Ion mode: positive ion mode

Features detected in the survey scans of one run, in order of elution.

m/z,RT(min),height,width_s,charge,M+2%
520.485,17.29,4.1e1,4,-,-
522.505,17.29,3.6e1,3,-,-
693.677,17.29,3.3e1,7,-,-
695.490,17.29,3.0e1,4,-,-
669.591,17.29,2.5e1,5,-,-
146.978,17.29,2.4e1,6,-,-
754.692,17.29,2.4e1,4,-,-
582.588,17.30,8.0e1,6,-,-
638.650,17.30,6.6e1,23,-,-
690.685,17.30,6.0e1,5,-,-
658.612,17.30,5.7e1,7,-,-
600.541,17.30,4.2e1,16,-,-
718.703,17.30,4.1e1,6,-,-
599.539,17.30,3.1e1,4,-,-
957.538,17.30,2.8e1,5,-,-
610.624,17.31,7.5e1,7,1,-
704.689,17.31,5.5e1,7,-,-
597.603,17.31,4.4e1,3,-,-
563.533,17.31,3.9e1,7,-,-
561.517,17.31,3.8e1,5,-,-
566.889,17.31,3.0e1,18,-,-
726.664,17.31,2.6e1,3,1,-
506.471,17.31,2.3e1,12,-,-
743.703,17.31,2.2e1,7,-,-
854.451,17.31,2.0e1,6,-,-
393.307,17.31,1.9e1,5,-,-
564.551,17.32,8.4e1,8,-,-
646.621,17.32,8.3e1,44,-,-
566.561,17.32,8.3e1,44,-,-
660.630,17.32,7.4e1,12,-,-
554.562,17.32,6.3e1,3,-,-
129.989,17.32,4.5e1,10,-,-
719.702,17.32,3.6e1,6,-,-
182.190,17.32,3.1e1,7,-,-
735.761,17.32,2.0e1,4,-,-
480.453,17.32,2.0e1,4,-,-
624.642,17.33,6.7e1,3,-,-
672.638,17.33,5.6e1,18,1,-
551.530,17.33,4.5e1,16,-,-
714.678,17.33,4.5e1,5,-,-
304.973,17.33,3.3e1,15,-,-
519.446,17.33,3.2e1,6,-,-
542.557,17.33,2.6e1,8,-,-
518.465,17.33,2.6e1,8,-,-
144.986,17.34,5.4e1,5,-,-
643.595,17.34,4.4e1,4,-,-
675.645,17.34,4.2e1,17,-,-
613.534,17.34,3.9e1,9,-,-
583.589,17.34,3.4e1,5,-,-
627.541,17.34,2.8e1,4,-,-
514.529,17.34,2.2e1,9,-,-
570.478,17.34,2.2e1,4,-,-
651.648,17.34,4.5e1,5,-,-
732.714,17.34,4.1e1,6,-,-
581.576,17.35,6.0e1,6,-,-
688.668,17.35,5.9e1,16,-,-
574.532,17.35,5.7e1,18,-,-
682.636,17.35,4.4e1,4,-,-
615.555,17.35,4.1e1,10,-,-
569.590,17.35,2.8e1,8,-,-
605.899,17.35,2.8e1,16,-,-
623.457,17.36,6.7e1,6,-,-
589.542,17.36,4.5e1,12,-,-
553.554,17.36,4.1e1,9,-,-
640.576,17.36,3.5e1,4,-,-
599.523,17.36,3.4e1,9,-,-
546.505,17.36,3.4e1,5,-,-
539.534,17.36,3.2e1,5,-,-
961.586,17.36,3.1e1,4,-,-
558.491,17.36,2.9e1,4,-,-
644.483,17.36,2.4e1,5,-,-
616.469,17.36,2.3e1,6,-,-
934.516,17.36,2.2e1,3,-,-
741.870,17.36,2.1e1,5,-,-
550.534,17.37,6.9e1,18,-,-
706.688,17.37,5.0e1,3,-,-
422.348,17.37,4.8e1,4,-,-
656.604,17.37,4.6e1,7,-,-
716.682,17.37,4.1e1,5,-,-
689.655,17.37,3.2e1,8,-,-
728.711,17.37,2.8e1,6,-,-
676.665,17.38,6.8e1,36,-,-
215.126,17.38,3.5e1,25,-,-
665.669,17.38,3.4e1,4,-,-
697.640,17.38,2.3e1,5,-,-
533.483,17.38,2.3e1,8,-,-
506.461,17.38,2.2e1,6,-,-
637.418,17.38,2.1e1,6,-,-
740.691,17.38,2.1e1,5,-,-
680.673,17.39,6.2e1,2,-,-
469.929,17.39,4.5e1,9,-,-
586.527,17.39,4.5e1,13,-,-
704.705,17.39,3.7e1,4,-,-
510.504,17.39,3.6e1,8,-,-
640.668,17.39,3.5e1,7,-,-
625.650,17.39,3.4e1,7,-,-
698.668,17.39,3.0e1,5,-,-
532.475,17.39,3.0e1,4,-,-
812.507,17.39,2.6e1,3,-,-
853.461,17.39,2.5e1,5,-,-
